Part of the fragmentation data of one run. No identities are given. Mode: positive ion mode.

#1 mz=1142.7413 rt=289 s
mz,intensity
692.088,8
691.091,24
690.098,19
689.094,77
688.100,37
687.096,100
654.121,10
653.117,31
652.121,22
651.120,57

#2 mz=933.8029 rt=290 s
mz,intensity
481.233,10
480.231,39
479.237,34
478.234,100
476.253,11

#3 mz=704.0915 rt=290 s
mz,intensity
478.223,19
477.223,26
476.724,30
476.223,79
475.726,100
475.226,73
474.228,17
440.167,17
438.176,16
426.214,26

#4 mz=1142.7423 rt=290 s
mz,intensity
692.091,9
691.094,12
690.094,18
689.096,56
688.102,31
687.098,100
653.119,28
652.125,18
651.121,46
478.229,14

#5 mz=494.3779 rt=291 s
mz,intensity
492.231,100
483.232,26
466.245,24
462.172,40
461.711,22
454.309,24
430.455,24
424.225,27
258.050,23
134.054,25

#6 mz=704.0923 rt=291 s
mz,intensity
494.196,20
477.222,25
476.723,61
476.224,69
475.726,40
475.224,100
474.232,18
456.247,17
438.171,17
424.227,24

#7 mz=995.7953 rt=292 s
mz,intensity
542.201,36
541.204,25
540.203,100
494.196,28
479.234,14
478.232,51
440.167,14
439.178,16
438.170,29
432.198,21

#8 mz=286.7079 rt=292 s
mz,intensity
272.247,44
257.109,100
256.123,48
252.993,44
248.101,50
239.119,80
234.094,44
200.064,44
189.091,46
147.914,52

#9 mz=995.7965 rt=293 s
mz,intensity
542.203,32
541.211,29
540.203,100
496.194,20
494.196,44
479.236,21
478.231,69
440.169,16
438.169,41
432.197,21

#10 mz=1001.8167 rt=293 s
mz,intensity
547.224,5
546.215,6
542.203,12
541.206,4
540.204,9
481.232,7
480.227,30
479.237,27
478.233,100
440.175,8

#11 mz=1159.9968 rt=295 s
mz,intensity
705.344,26
704.844,44
704.345,53
703.844,79
703.350,66
702.846,62
476.721,64
476.223,66
475.726,89
475.223,100

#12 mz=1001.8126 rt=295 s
mz,intensity
546.218,7
544.204,6
543.203,8
494.198,8
481.232,13
480.231,46
479.236,36
478.233,100
438.167,11
432.198,7

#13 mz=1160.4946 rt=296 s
mz,intensity
705.337,28
704.843,30
704.337,26
703.840,36
702.842,38
478.231,43
477.220,28
476.221,100
475.724,52
475.226,50

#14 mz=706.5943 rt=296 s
mz,intensity
703.841,25
477.226,19
476.725,67
476.223,100
475.722,37
475.223,77
456.247,28
438.168,22
426.220,27
424.225,34

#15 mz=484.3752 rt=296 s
mz,intensity
482.236,54
481.233,100
462.219,6
459.703,5
458.242,7
456.251,12
425.215,6
424.220,11
388.247,13
237.228,5

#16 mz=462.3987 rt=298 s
mz,intensity
460.256,16
459.248,34
429.220,9
428.228,44
427.223,100
425.222,9
220.053,16
208.173,13
185.020,17
165.050,10

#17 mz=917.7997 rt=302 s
mz,intensity
481.232,7
480.230,23
479.235,22
478.233,93
465.239,6
464.236,29
463.240,29
462.238,100

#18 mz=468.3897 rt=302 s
mz,intensity
466.240,45
465.238,100
464.239,5
450.239,6
409.231,5
408.227,12
280.154,4

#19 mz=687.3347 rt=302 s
mz,intensity
468.226,31
467.225,41
461.729,31
461.228,22
460.729,40
460.228,67
460.189,25
459.732,44
459.232,100
440.256,22

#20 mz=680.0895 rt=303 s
mz,intensity
478.344,5
461.864,8
461.364,20
460.865,37
460.365,79
459.867,52
459.365,100
408.349,5

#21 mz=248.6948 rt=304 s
mz,intensity
241.172,37
240.276,28
240.176,100
239.774,21
233.169,21
233.143,24
224.160,31
187.058,30
150.064,24
131.087,47

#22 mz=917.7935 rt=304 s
mz,intensity
481.372,12
480.370,32
479.374,28
478.371,89
465.377,10
464.373,38
463.378,29
462.374,100

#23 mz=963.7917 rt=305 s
mz,intensity
526.517,27
525.521,26
524.518,100
480.484,16
479.488,13
478.485,49
462.511,93
462.463,35
461.467,31
460.464,85

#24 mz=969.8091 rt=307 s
mz,intensity
532.537,4
531.544,5
530.538,18
526.516,6
465.512,10
464.510,32
463.514,28
462.511,100
462.462,4

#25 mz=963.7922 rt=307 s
mz,intensity
526.518,34
525.521,30
524.518,86
520.549,23
480.484,16
478.483,47
462.510,100
462.462,29
461.468,20
460.465,72

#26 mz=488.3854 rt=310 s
mz,intensity
486.330,40
454.328,100
452.375,58
428.306,42
323.285,56
248.095,44
199.095,38
194.178,45
184.107,63
149.104,45

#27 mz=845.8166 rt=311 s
mz,intensity
724.476,28
688.043,27
681.076,28
513.786,27
462.376,100
460.354,30
459.863,38
304.329,33
253.227,27
133.118,27

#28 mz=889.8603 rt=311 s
mz,intensity
671.565,49
671.065,53
462.365,60
456.386,84
452.372,43
451.373,68
440.387,100
424.352,47
409.356,43
408.349,80

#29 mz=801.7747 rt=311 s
mz,intensity
799.784,45
494.377,29
478.379,33
464.303,28
463.390,53
462.373,100
459.862,32
362.801,34
316.269,34
149.066,28

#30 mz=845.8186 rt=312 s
mz,intensity
843.822,34
600.296,31
505.159,29
496.187,38
462.239,100
459.734,32
459.228,54
446.173,36
311.873,28
288.178,32

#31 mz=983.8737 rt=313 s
mz,intensity
547.207,4
546.276,5
546.192,5
545.280,7
544.280,15
541.198,5
465.238,11
464.235,31
463.242,27
462.238,100

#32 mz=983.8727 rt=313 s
mz,intensity
546.278,5
546.192,5
545.284,5
544.280,19
465.240,9
464.237,33
463.241,26
462.239,100

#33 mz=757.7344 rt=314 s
mz,intensity
711.782,33
520.492,32
507.276,39
482.200,31
479.691,36
465.246,48
463.236,63
462.237,100
444.162,32
215.090,37

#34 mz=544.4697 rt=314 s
mz,intensity
541.186,77
489.159,75
479.239,100
478.238,87
459.225,87
442.155,88
339.068,83
328.994,77
205.077,73
168.094,88

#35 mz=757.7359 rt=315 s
mz,intensity
757.741,19
692.331,15
665.188,17
469.179,16
464.234,40
463.238,43
462.240,100
441.258,26
359.119,15
233.190,15

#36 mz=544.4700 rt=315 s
mz,intensity
542.918,59
538.093,75
498.484,61
480.222,100
467.216,59
462.237,81
450.833,63
275.263,84
203.064,69
133.099,56

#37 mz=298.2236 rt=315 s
mz,intensity
296.258,90
280.166,41
279.230,70
259.116,37
249.110,54
240.106,100
180.186,40
155.139,35
147.060,36
97.990,43

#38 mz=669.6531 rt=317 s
mz,intensity
464.235,31
463.239,40
462.231,33
452.247,79
451.243,100
448.238,30
408.236,43
347.219,30
225.099,31
84.954,30

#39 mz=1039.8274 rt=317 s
mz,intensity
600.217,7
548.185,7
466.240,10
465.239,18
464.234,49
463.300,7
463.243,57
462.238,100
462.185,7
460.190,8

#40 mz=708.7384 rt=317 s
mz,intensity
691.443,64
490.731,73
489.236,75
488.237,100
462.235,76
459.225,70
452.190,61
271.154,72
233.195,88
133.084,78

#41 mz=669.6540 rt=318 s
mz,intensity
463.235,48
462.226,41
459.218,59
452.741,63
452.236,76
451.736,42
451.237,100
332.169,36
248.041,36
202.063,34

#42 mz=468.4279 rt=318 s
mz,intensity
466.242,44
465.237,100
440.256,5
410.226,4
408.227,14

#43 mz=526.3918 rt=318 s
mz,intensity
524.208,13
480.199,18
479.203,22
478.199,51
463.246,14
462.235,100
460.194,16
392.187,12
312.180,12
131.046,13

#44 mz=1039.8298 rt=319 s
mz,intensity
606.177,6
603.300,5
599.213,10
554.197,6
465.234,6
464.234,40
463.241,28
462.236,100
461.243,4
378.154,4

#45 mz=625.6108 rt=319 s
mz,intensity
605.344,80
520.604,85
501.331,80
460.232,78
459.727,100
443.301,81
419.220,80
360.179,81
303.138,83
221.173,81

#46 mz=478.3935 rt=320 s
mz,intensity
476.721,17
476.253,100
466.841,21
459.722,18
455.700,23
454.180,17
354.061,16
309.084,18
247.940,19
205.162,18

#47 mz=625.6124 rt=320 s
mz,intensity
593.273,100
468.730,94
466.175,74
460.237,77
440.185,86
408.264,72
244.092,77
243.113,75
194.069,74
155.087,72

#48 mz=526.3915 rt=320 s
mz,intensity
524.289,16
506.287,18
496.213,17
480.199,44
479.206,29
478.200,57
462.237,100
460.190,34
294.173,23
262.151,19

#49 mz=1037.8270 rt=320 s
mz,intensity
600.232,7
548.186,8
478.199,9
465.240,7
464.235,24
463.238,25
462.237,100
460.223,7
460.188,7
409.229,6

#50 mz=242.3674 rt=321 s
mz,intensity
234.093,71
225.861,86
224.234,80
224.090,82
211.101,70
210.096,75
169.008,70
132.049,66
131.046,100
103.059,78

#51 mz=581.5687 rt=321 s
mz,intensity
540.672,63
523.191,62
479.733,60
469.238,89
463.186,60
459.250,73
347.170,100
325.067,59
187.115,63
155.071,67

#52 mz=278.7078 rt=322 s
mz,intensity
262.149,26
252.091,13
250.108,24
249.111,100
240.105,22
225.090,14
211.116,16
210.092,15
199.082,14
158.022,13

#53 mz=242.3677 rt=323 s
mz,intensity
239.726,98
235.111,98
234.106,74
224.089,74
220.115,79
217.099,97
209.140,100
171.029,87
131.060,93
128.040,97

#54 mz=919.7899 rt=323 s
mz,intensity
484.218,7
481.228,19
480.222,33
479.234,43
478.227,68
476.252,11
465.238,11
464.235,43
463.239,34
462.236,100

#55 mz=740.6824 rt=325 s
mz,intensity
525.739,7
486.220,7
484.214,14
465.234,16
464.236,39
463.241,16
462.239,100
302.221,7
301.173,37
299.171,10

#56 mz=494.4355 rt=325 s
mz,intensity
491.210,35
481.193,30
466.227,55
461.166,28
352.689,27
351.690,100
278.156,28
242.104,27
238.123,29
227.110,30

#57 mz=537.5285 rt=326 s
mz,intensity
502.268,47
425.214,34
321.177,51
279.191,100
215.088,28
199.090,34
188.062,45
186.085,45
185.075,31
171.063,49

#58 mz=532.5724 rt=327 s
mz,intensity
516.362,19
515.355,53
466.237,15
465.235,33
464.233,61
463.243,43
462.237,100
403.225,21
279.191,11
233.188,14

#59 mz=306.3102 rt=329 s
mz,intensity
260.200,100
259.243,70
255.145,62
233.071,59
232.073,51
224.163,53
201.086,49
186.059,53
164.994,57
109.098,53

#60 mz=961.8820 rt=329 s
mz,intensity
525.294,12
524.292,35
524.207,10
523.298,36
522.293,100
520.244,8
465.234,10
464.231,28
463.240,22
462.236,66

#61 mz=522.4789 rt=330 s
mz,intensity
520.244,26
505.292,21
504.284,55
496.209,27
486.313,21
480.207,27
479.207,38
478.202,100
460.187,36
442.291,22

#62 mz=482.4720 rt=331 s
mz,intensity
452.269,45
451.283,53
450.274,100
436.265,24
340.159,19
244.108,45
215.064,33
213.066,41
195.052,15
159.078,20

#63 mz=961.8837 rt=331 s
mz,intensity
525.294,10
524.292,41
524.211,10
523.297,37
522.294,100
465.240,6
464.235,22
463.240,17
462.236,62
460.191,6

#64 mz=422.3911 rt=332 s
mz,intensity
408.268,45
394.263,49
392.221,46
381.222,47
360.198,56
321.268,51
233.128,53
231.063,51
198.987,46
184.050,100

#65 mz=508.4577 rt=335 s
mz,intensity
478.701,42
473.292,41
472.302,57
466.245,32
437.260,52
436.256,31
428.276,100
403.266,34
234.108,35
178.092,32

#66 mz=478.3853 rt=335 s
mz,intensity
476.256,23
476.216,100
475.751,12
460.731,11
451.230,13
450.276,70
244.108,34
213.067,28
195.057,13
121.098,14

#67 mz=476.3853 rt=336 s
mz,intensity
474.271,95
443.249,69
442.251,92
441.257,71
411.230,100
410.221,88
409.228,94
408.233,76
280.157,70
186.047,76

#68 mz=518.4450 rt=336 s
mz,intensity
516.206,61
504.283,59
487.191,35
486.185,49
485.197,39
484.195,100
388.126,34
262.992,70
261.001,43
182.015,49

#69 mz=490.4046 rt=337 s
mz,intensity
488.263,45
488.220,68
472.733,38
471.305,46
470.281,41
438.259,100
360.863,36
285.014,37
232.090,42
214.073,54

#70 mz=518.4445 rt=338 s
mz,intensity
516.356,65
516.216,46
504.285,37
486.319,55
486.187,76
485.199,62
484.191,100
278.022,35
262.998,43
260.997,47

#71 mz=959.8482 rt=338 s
mz,intensity
524.288,26
523.293,21
522.292,72
520.269,28
519.269,39
518.265,57
492.250,33
464.235,51
463.239,33
462.236,100

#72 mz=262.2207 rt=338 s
mz,intensity
251.110,19
250.110,51
249.111,100
243.099,15
241.105,22
240.103,32
233.097,20
225.088,25
172.117,29
131.048,18

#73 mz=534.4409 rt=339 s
mz,intensity
475.261,60
466.151,66
465.250,64
464.234,78
463.240,87
428.241,56
421.228,100
360.082,57
312.183,93
150.935,56

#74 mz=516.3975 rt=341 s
mz,intensity
487.195,9
486.187,36
485.193,26
484.189,100
278.023,13
262.995,20
262.000,9
260.997,61
225.021,13
182.009,12

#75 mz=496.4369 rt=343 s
mz,intensity
494.317,37
494.261,100
493.314,84
493.270,29
482.300,33
450.278,22
436.244,14
213.063,14
149.100,12
107.081,12

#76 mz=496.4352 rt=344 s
mz,intensity
494.317,34
494.260,100
494.201,8
493.310,63
493.262,14
482.307,14
468.295,8
450.275,20
244.105,8
213.067,10

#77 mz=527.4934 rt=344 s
mz,intensity
525.308,40
524.307,100
507.291,5
506.281,7
490.238,5
462.232,16
453.270,9
452.271,34
451.274,47
450.272,27

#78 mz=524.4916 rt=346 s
mz,intensity
522.295,100
452.270,21
451.276,22
450.273,48

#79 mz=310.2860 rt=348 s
mz,intensity
295.077,55
290.150,61
271.143,100
268.156,54
266.104,54
254.115,61
253.104,56
241.091,57
204.053,52
146.066,60

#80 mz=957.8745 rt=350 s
mz,intensity
493.269,10
492.266,49
491.271,35
490.269,100

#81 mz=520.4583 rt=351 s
mz,intensity
490.271,13
487.185,19
486.321,20
486.190,33
478.308,14
468.313,18
450.271,100
262.993,20
262.003,13
185.030,13

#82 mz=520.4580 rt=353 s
mz,intensity
518.258,30
489.245,26
487.201,26
486.196,28
451.279,38
450.273,100
433.136,25
262.993,67
261.999,45
225.017,24

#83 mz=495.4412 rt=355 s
mz,intensity
493.269,66
492.266,100

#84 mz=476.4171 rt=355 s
mz,intensity
473.743,93
473.239,78
459.223,63
444.227,66
443.263,100
431.234,72
422.735,76
382.236,78
170.103,93
157.099,66

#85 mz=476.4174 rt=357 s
mz,intensity
474.744,99
474.321,83
474.258,100
458.218,79
443.309,69
441.272,84
408.211,92
263.126,93
181.124,74
144.082,64

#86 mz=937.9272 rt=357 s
mz,intensity
493.269,7
492.267,28
491.272,17
490.269,69
488.258,6
472.328,7
471.326,36
470.323,100
468.286,17
436.260,15

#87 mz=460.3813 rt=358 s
mz,intensity
425.250,46
424.243,100
408.209,41
407.214,56
406.213,95

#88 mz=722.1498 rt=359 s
mz,intensity
490.760,7
490.267,5
489.759,15
489.264,21
488.761,25
488.261,98
487.762,68
487.260,100
470.260,4
436.256,4

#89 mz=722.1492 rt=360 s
mz,intensity
490.415,5
489.912,17
489.412,32
488.912,46
488.412,82
487.914,67
487.412,100

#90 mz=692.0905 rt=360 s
mz,intensity
506.390,41
476.336,26
474.382,32
473.885,43
473.383,79
472.886,47
472.383,100
441.348,25
438.380,38
406.338,48

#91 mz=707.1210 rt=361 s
mz,intensity
490.412,4
489.913,11
489.411,24
488.913,41
488.412,75
487.914,63
487.414,100
468.433,4
262.705,6

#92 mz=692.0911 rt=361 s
mz,intensity
474.385,30
473.886,39
473.383,69
472.884,79
472.383,100
456.365,31
441.345,27
440.348,34
406.338,31
262.704,35

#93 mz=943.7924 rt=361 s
mz,intensity
491.425,14
490.420,48
489.411,28
488.912,71
488.412,100
487.913,73
487.410,95
476.335,28
470.465,14
470.431,24

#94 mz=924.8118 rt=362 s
mz,intensity
708.099,11
492.419,20
491.424,21
490.421,89
489.909,11
489.411,31
488.911,44
488.412,95
487.913,69
487.411,100

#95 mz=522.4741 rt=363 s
mz,intensity
486.323,56
478.182,33
476.186,45
452.268,32
451.275,34
450.271,82
443.294,32
442.293,100
415.300,44
414.300,31

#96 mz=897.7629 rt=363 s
mz,intensity
463.222,8
462.220,27
461.225,33
460.222,100

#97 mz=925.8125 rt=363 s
mz,intensity
922.004,19
706.881,12
492.264,27
491.270,22
490.267,100
489.261,27
488.760,33
488.259,61
487.761,63
487.262,74

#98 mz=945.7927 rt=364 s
mz,intensity
943.468,17
504.281,19
492.261,27
491.270,19
490.268,100
488.263,13
487.258,13
482.196,15
477.688,13
476.186,17

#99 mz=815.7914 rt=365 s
mz,intensity
812.156,54
693.420,49
579.843,62
490.263,100
400.265,71
189.077,58
181.124,52
165.092,52
149.018,49
142.156,47

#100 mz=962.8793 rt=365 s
mz,intensity
494.271,6
493.269,35
492.267,100
491.271,63
490.268,88

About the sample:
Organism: Cyanobacteria
MS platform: maXis
Preparation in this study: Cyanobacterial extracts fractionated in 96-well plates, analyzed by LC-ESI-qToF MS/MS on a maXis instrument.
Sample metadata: method: LC-ESI-qToF MS/MS, maXis
Dataset: Cyanobacteria
